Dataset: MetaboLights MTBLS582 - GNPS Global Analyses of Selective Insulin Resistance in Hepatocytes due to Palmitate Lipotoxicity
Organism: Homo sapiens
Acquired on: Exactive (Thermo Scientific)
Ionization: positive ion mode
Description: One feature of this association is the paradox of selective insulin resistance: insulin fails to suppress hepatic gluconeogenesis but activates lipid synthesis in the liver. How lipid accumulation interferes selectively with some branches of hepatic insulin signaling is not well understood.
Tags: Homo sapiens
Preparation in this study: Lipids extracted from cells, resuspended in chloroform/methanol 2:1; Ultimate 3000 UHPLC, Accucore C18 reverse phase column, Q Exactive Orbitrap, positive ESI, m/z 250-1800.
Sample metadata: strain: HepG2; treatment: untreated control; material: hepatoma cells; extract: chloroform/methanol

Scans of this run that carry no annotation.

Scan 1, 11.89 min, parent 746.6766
665.5955   5
401.3524   27
384.3260   38
367.2984   3
355.3003   6
198.0889   35
184.0733   100
145.1011   3
139.0153   4
124.9999   4
117.0700   5
105.0701   4
92.1063   4
86.0971   13

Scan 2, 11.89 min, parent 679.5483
679.5495   81
381.3827   2
379.2808   5
185.0770   15
184.0732   100
125.0002   4
100.1123   4
92.1066   9
86.0972   9

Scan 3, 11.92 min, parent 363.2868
363.2866   100
349.7657   2
321.2405   4
227.8724   2
226.9508   7
164.9202   3
158.9640   47
92.1101   5
92.1051   3
90.9772   99
89.0602   5

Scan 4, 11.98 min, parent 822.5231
754.5366   31
695.4583   56
655.7836   6
571.4672   73
555.5125   6
549.4869   27
288.9220   6
272.9998   6
198.0887   21
184.0732   40
146.9818   100
92.1109   6
92.1060   10
86.0971   47

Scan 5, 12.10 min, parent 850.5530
782.5659   37
723.4935   40
599.4985   66
577.5178   31
441.1757   7
314.7870   6
210.9961   6
200.9556   6
184.0721   7
146.9816   100
129.8970   5
92.1102   6
92.1053   6
86.0971   32

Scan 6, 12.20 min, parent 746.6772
665.6011   6
401.3522   20
384.3257   35
355.2986   6
198.0888   47
184.0733   100
139.0154   5
131.0858   3
125.0000   5
117.0700   3
105.0706   4
86.0971   12

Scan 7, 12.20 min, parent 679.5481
679.5500   65
381.3852   4
185.0769   18
184.0734   100
125.0000   7
100.1123   5
92.1058   5
86.0971   7

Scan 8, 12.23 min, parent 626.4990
590.5695   32
326.3245   38
325.3210   36
309.2979   100
308.2903   79
307.3105   32
282.2780   2
264.2683   27
252.2684   2

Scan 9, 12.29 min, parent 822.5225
754.5389   44
695.4641   60
571.4695   78
549.4858   36
387.2362   6
382.1421   6
288.9218   21
198.0890   29
184.0734   46
163.0453   6
146.9818   100
92.1092   8
86.0973   41
81.0710   8

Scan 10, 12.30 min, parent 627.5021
591.5735   37
327.3279   22
326.3245   35
325.3214   18
310.3014   56
309.2960   100
308.3184   14
308.2947   43
307.3107   17
265.2717   27
264.2682   30
95.0862   3

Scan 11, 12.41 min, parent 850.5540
782.5654   36
723.4895   43
599.5000   69
577.5195   22
357.3014   6
184.0733   6
146.9816   100
92.1100   20
92.1041   8
86.0970   26
82.9562   4

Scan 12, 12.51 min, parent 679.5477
679.5518   56
381.3845   3
323.2556   2
185.0771   17
184.0732   100
124.9997   5
92.1106   2
86.0971   9

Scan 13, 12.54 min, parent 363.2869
363.2865   100
321.2404   4
158.9640   38
92.1084   4
90.9772   92
89.0603   2

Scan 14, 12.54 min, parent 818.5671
216.9233   2
198.0887   100
184.0731   30
139.0154   10
118.1226   4
92.1089   8
86.0971   9

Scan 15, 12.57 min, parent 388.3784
385.0181   5
195.0359   52
185.0403   5
177.1118   20
163.1704   4
139.9673   5
133.0858   66
116.9681   54
105.0704   5
92.1114   8
92.1061   18
89.0604   100
75.9278   4

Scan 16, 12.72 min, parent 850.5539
823.0354   8
782.5655   41
723.4904   56
613.2588   7
601.4846   6
599.4999   77
577.5236   38
340.0410   6
199.1066   6
184.0739   7
146.9816   100
92.1116   10
92.1055   26
86.0971   36

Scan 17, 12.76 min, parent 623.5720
605.5605   23
587.5472   12
341.3160   22
325.3206   34
324.2896   94
323.3051   51
308.2946   100
307.3098   38
306.3096   3
306.2782   16
305.2942   9
95.0858   4
92.1073   4
79.0549   2

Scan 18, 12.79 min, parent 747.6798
666.6019   12
402.3546   12
401.3522   10
385.3285   24
384.3273   18
199.0921   13
198.0889   93
185.0769   16
184.0734   100
139.0155   13
131.0854   7
125.0002   4
92.1107   7
86.0971   20

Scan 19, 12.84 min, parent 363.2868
363.2864   99
321.2391   8
226.9507   4
158.9639   34
149.0224   2
92.1113   3
92.1061   4
90.9772   100
89.0603   11

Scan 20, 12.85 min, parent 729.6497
546.4592   10
524.4721   7
429.3819   11
412.3561   22
401.3535   4
384.3258   27
185.0767   12
184.0733   100
146.9818   30
131.0857   4
105.0705   5
92.1111   6
92.1052   7
86.0972   15

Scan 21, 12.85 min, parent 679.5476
679.5554   48
661.6235   4
381.3851   3
185.0768   16
184.0732   100
125.0000   5
100.1126   3
86.0970   9

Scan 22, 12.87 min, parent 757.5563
185.0768   13
184.0733   100
146.9816   6
125.0000   6
92.1083   4
86.0969   10

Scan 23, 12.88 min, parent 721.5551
589.8044   4
575.2321   4
374.0426   3
216.9257   4
199.0923   18
198.0891   100
185.0771   6
184.0735   92
139.0157   14
125.0002   4
104.1336   4
92.1113   6
92.1059   8
86.0971   15

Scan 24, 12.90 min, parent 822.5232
769.7495   4
754.5414   41
719.1530   4
695.4606   39
571.4688   67
549.4885   26
439.2281   4
288.9224   5
198.0886   38
184.0731   11
146.9817   100
92.1113   6
92.1060   10
86.0971   32

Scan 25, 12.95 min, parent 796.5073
728.5139   18
669.4451   14
545.4568   22
523.4706   15
315.1603   4
199.0916   5
198.0890   100
186.0817   3
184.0734   39
146.9815   49
139.0153   12
92.1099   3
86.0971   35

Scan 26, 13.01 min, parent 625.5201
589.5662   17
325.3210   39
308.2945   100
307.3105   36

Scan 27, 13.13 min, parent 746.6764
665.5938   4
401.3517   9
384.3255   19
355.3003   3
199.0924   5
198.0888   100
184.0732   61
139.0155   11
131.0853   2
124.9995   3
86.0970   16

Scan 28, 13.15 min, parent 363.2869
363.2867   94
321.2395   5
226.9508   4
158.9640   40
149.0229   2
114.0441   2
92.1081   11
90.9772   100
89.0604   4

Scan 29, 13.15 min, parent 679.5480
679.5539   33
397.3783   3
185.0771   17
184.0733   100
125.0003   6
100.1124   2
86.0970   7

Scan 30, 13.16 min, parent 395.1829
395.1829   100
392.0155   2
157.8348   3
133.8983   2
119.1539   2
92.9835   2
92.1062   3

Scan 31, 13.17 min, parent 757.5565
574.4898   3
185.0767   13
184.0733   100
146.9818   4
125.0000   5
92.1052   2
86.0971   10

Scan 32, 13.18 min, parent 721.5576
556.2784   3
478.3359   3
430.3441   2
243.0933   2
199.0926   16
198.0888   100
185.0758   9
184.0734   62
139.0153   18
130.9882   2
92.1112   4
92.1056   7
86.0969   16

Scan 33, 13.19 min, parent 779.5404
412.8183   2
350.3109   3
185.0767   12
184.0733   100
146.9816   11
125.0003   4
92.1066   3
86.0972   8

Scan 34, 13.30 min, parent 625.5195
589.5670   16
325.3213   41
308.2946   100
307.3107   36

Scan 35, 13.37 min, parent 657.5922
603.5336   19
554.7288   4
554.6415   4
473.1803   5
449.2605   4
401.3519   7
384.3256   47
375.3362   7
358.3099   100
339.2894   8
131.0853   5
117.0701   4
105.0702   42
92.1067   7

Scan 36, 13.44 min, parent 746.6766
401.3524   6
384.3256   12
355.3004   2
199.0924   2
198.0889   100
184.0733   47
139.0155   12
124.9999   2
86.0971   15

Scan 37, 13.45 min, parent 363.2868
363.2864   100
321.2357   3
226.9507   2
158.9641   41
149.0231   2
92.1080   10
90.9772   92
89.0601   4
88.0759   2
85.1019   2

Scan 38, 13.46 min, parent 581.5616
563.5474   10
325.3209   27
308.2943   92
307.3103   27
299.3053   34
282.2790   100
281.2947   30
272.0135   3
209.2687   3
92.1060   10
85.8712   2

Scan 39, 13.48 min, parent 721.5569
199.0922   19
198.0890   100
185.0769   10
184.0733   46
139.0160   11
125.0000   3
92.1056   2
86.0971   16

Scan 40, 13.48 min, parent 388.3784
382.8724   4
305.7581   4
254.9357   4
195.0361   39
177.1117   10
151.1703   4
133.0858   52
120.9275   4
116.9684   62
92.1069   22
89.0603   100

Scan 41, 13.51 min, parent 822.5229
754.5317   41
695.4599   50
571.4689   73
549.4868   28
439.2200   3
226.9380   2
198.0890   71
184.0731   16
146.9816   100
139.0155   5
104.0910   3
92.1085   8
86.0970   40
81.0706   5

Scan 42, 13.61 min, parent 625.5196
589.5665   16
325.3211   37
308.2946   100
307.3106   35

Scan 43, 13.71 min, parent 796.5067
728.5202   11
669.4483   11
545.4551   14
523.4709   9
198.0889   100
184.0730   26
146.9819   24
139.0156   14
86.0970   23

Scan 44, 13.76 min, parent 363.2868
363.2867   100
321.2399   4
158.9642   40
149.0225   3
92.1103   8
92.1047   4
90.9772   90
89.0603   8
85.0016   2

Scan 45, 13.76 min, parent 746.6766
401.3523   4
384.3259   7
198.0889   100
184.0733   33
139.0154   12
86.0970   13

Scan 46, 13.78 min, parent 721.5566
199.0924   20
198.0889   100
185.0765   7
184.0734   43
139.0152   10
92.1069   5
86.0971   13

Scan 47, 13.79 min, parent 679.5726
679.5699   48
185.0769   18
184.0733   100
125.0000   4
86.0970   8

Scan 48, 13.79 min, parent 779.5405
624.4990   2
596.4704   6
185.0770   13
184.0733   100
146.9815   4
125.0002   6
92.1073   9
86.0970   11

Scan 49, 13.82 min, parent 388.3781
295.8801   5
195.0364   64
177.1124   20
133.0858   44
116.9682   100
92.1108   5
89.0605   92

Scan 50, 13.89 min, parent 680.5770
680.5761   100
186.0775   9
185.0771   20
184.0733   67
125.0001   3
92.1079   3
86.0971   6

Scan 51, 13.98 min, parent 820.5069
752.5172   6
693.4454   9
569.4549   16
547.4747   2
198.0889   100
195.0360   6
184.0734   12
146.9816   15
139.0156   10
86.0971   16

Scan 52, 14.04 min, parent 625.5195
589.5661   17
325.3210   38
308.2945   100
307.3104   37

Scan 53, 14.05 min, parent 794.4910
726.5034   17
667.4266   20
611.5004   3
543.4357   32
521.4584   14
432.7024   2
198.0889   100
184.0730   32
146.9817   52
139.0153   16
109.1013   3
95.0862   3
92.1073   2
86.0971   33

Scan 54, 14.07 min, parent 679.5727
679.5729   20
185.0769   15
184.0733   100
125.0000   5
86.0970   8

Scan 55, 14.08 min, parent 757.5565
185.0769   11
184.0733   100
146.9815   4
125.0001   4
92.1056   2
86.0971   10

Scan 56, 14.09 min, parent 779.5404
596.4730   8
185.0773   12
184.0733   100
146.9818   9
125.0001   6
92.1091   5
86.0970   13

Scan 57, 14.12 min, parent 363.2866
363.2867   100
321.2391   3
226.9514   4
197.2019   2
158.9639   38
149.0230   2
92.1111   4
92.1051   4
90.9772   88
89.0603   9
85.1014   2

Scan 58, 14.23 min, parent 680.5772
680.5762   100
186.0777   11
185.0768   21
184.0734   70
124.9999   5
92.1111   2
86.0971   8

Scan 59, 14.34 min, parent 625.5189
589.5665   16
325.3210   36
308.2946   100
307.3106   34

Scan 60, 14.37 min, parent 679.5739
679.5732   95
185.0769   17
184.0733   100
124.9999   5
86.0971   9

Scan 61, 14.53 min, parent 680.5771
680.5750   100
381.3838   1
186.0781   2
185.0767   12
184.0733   44
100.1125   2
92.1100   2
92.1047   1
86.0971   5

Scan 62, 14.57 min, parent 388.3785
371.2268   5
195.0361   73
177.1121   17
134.9781   5
133.0858   48
116.9682   100
92.1069   5
89.0604   71

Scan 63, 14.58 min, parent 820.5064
752.5178   25
693.4467   38
569.4538   62
547.4706   21
439.2206   2
198.0889   100
195.0360   6
184.0732   11
146.9817   71
139.0155   15
116.9683   5
92.1060   4
86.0971   31
81.0705   5

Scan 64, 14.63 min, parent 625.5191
589.5665   16
339.2892   3
325.3211   38
308.2946   100
307.3106   35
95.0860   3
81.0706   2

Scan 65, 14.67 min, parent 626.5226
590.5696   29
572.5580   2
339.2883   2
326.3245   36
325.3212   33
309.2979   100
308.2903   87
307.3107   32
95.0862   3
93.0704   2
91.0548   2
81.0705   3
79.0550   2

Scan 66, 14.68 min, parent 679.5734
679.5717   100
185.0769   14
184.0733   87
125.0000   5
92.1093   2
86.0971   7

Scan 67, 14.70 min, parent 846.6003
778.5304   2
719.4586   7
595.4655   7
222.0136   7
198.0888   100
184.0734   5
146.9817   9
139.0154   15
92.1095   6
86.0971   16

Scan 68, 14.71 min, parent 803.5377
744.4624   10
648.5024   41
620.4728   100
598.4904   7
449.2914   5
311.2587   6
283.8940   5
184.0732   35
178.2014   6
178.0239   29
146.9817   64
134.9815   41
92.1070   29
86.0970   27

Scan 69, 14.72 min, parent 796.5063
728.5175   6
669.4459   7
545.4546   9
523.4687   4
198.0889   100
184.0734   15
146.9817   14
139.0154   11
86.0970   17

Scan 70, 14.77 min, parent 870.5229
870.5200   7
802.5302   22
743.4567   32
619.4708   100
422.7583   5
358.3217   6
307.8183   6
222.0136   42
165.8707   6
146.9816   47
124.0370   9
120.9663   24
92.1055   7
86.0971   22

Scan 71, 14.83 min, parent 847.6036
596.4720   2
199.0925   16
198.0889   100
184.0731   4
146.9813   5
139.0154   16
86.0971   16

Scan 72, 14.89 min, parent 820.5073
752.5192   5
693.4463   6
569.4539   12
547.4707   4
198.0889   100
184.0732   5
146.9817   12
139.0154   13
86.0970   16

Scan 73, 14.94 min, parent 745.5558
604.5353   9
198.0889   38
185.0765   13
184.0732   100
139.0151   2
125.0002   3
86.0970   14

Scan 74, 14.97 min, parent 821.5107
753.5206   7
694.4441   7
570.4562   13
548.4749   4
199.0924   15
198.0889   100
184.0735   6
146.9816   16
139.0153   14
86.0971   18

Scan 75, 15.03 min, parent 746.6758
198.0889   100
184.0733   16
139.0154   11
86.0971   11

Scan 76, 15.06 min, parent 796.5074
728.5192   5
669.4474   6
545.4550   8
523.4723   5
222.0135   4
198.0890   100
184.0736   17
146.9817   16
139.0155   12
86.0971   16

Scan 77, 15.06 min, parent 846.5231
778.5366   7
719.4594   11
595.4692   19
573.4869   5
222.0134   6
198.0890   100
184.0733   4
146.9818   19
139.0156   12
86.0970   17

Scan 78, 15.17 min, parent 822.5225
754.5336   17
695.4609   20
571.4693   35
549.4863   12
198.0889   100
184.0732   6
146.9817   46
139.0154   13
95.0859   3
86.0971   25

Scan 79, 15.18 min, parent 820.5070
752.5191   10
693.4438   13
569.4535   26
547.4719   6
222.0141   4
198.0890   100
195.0360   7
184.0732   17
146.9817   26
139.0155   11
116.9682   6
86.0970   22

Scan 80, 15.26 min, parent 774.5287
575.5037   8
200.0935   7
199.0924   23
198.0889   100
184.0732   18
139.0154   13
102.0555   2
95.0860   2
87.1004   2
86.0970   14

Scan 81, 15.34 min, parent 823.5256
755.5394   9
696.4633   9
572.4750   13
571.4697   2
550.4893   5
199.0924   15
198.0889   100
184.0729   4
146.9817   21
139.0153   15
87.1003   3
86.0970   17

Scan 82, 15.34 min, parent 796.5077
728.5175   2
669.4452   3
545.4516   4
523.4738   2
222.0136   5
198.0889   100
184.0733   9
146.9816   8
139.0155   12
86.0971   14

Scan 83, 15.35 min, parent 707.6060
707.6059   13
185.0769   17
184.0733   100
125.0000   5
86.0970   8

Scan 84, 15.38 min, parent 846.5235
778.5307   10
719.4629   18
647.4969   16
595.4695   40
573.4871   11
222.0140   100
198.0889   92
184.0735   14
146.9816   37
139.0156   15
124.0370   15
120.9665   34
102.0560   3
86.0972   23

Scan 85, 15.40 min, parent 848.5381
780.5501   34
721.4763   47
649.5125   3
597.4842   77
575.5020   31
222.0138   13
198.0888   63
184.0724   4
146.9817   100
139.0154   5
135.1168   3
121.1011   4
86.0971   39
81.0705   5

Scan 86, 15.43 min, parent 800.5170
757.4783   8
645.4842   45
623.5009   6
601.5132   4
384.3257   6
199.0925   8
198.0888   100
184.0733   30
178.0240   21
139.0154   10
134.9818   35
102.0552   4
95.0857   4
86.0970   14

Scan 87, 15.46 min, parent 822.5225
754.5330   6
695.4615   8
571.4696   13
549.4855   4
198.0889   100
184.0730   3
146.9816   17
139.0154   11
86.0971   16

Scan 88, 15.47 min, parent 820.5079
752.5216   12
693.4436   15
621.4817   7
569.4548   30
547.4713   12
222.0136   41
198.0889   100
195.0355   18
184.0733   40
146.9816   30
139.0154   13
120.9664   15
116.9682   10
86.0970   30

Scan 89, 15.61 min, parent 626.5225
590.5696   31
326.3245   39
325.3211   36
309.2979   100
308.2899   77
307.3106   31
95.0860   3
91.0545   2
81.0705   2

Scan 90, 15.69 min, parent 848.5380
780.5475   38
721.4766   61
597.4847   92
575.5037   32
439.2242   3
222.0143   4
198.0888   100
184.0736   5
146.9817   99
139.0155   12
109.1015   4
95.0860   4
86.0970   44
81.0703   3

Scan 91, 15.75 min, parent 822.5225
754.5341   24
695.4609   30
571.4690   44
549.4869   18
439.2214   3
222.0139   11
198.0888   100
184.0733   7
146.9816   54
139.0154   11
120.9666   4
95.0862   3
86.0971   31
81.0704   3
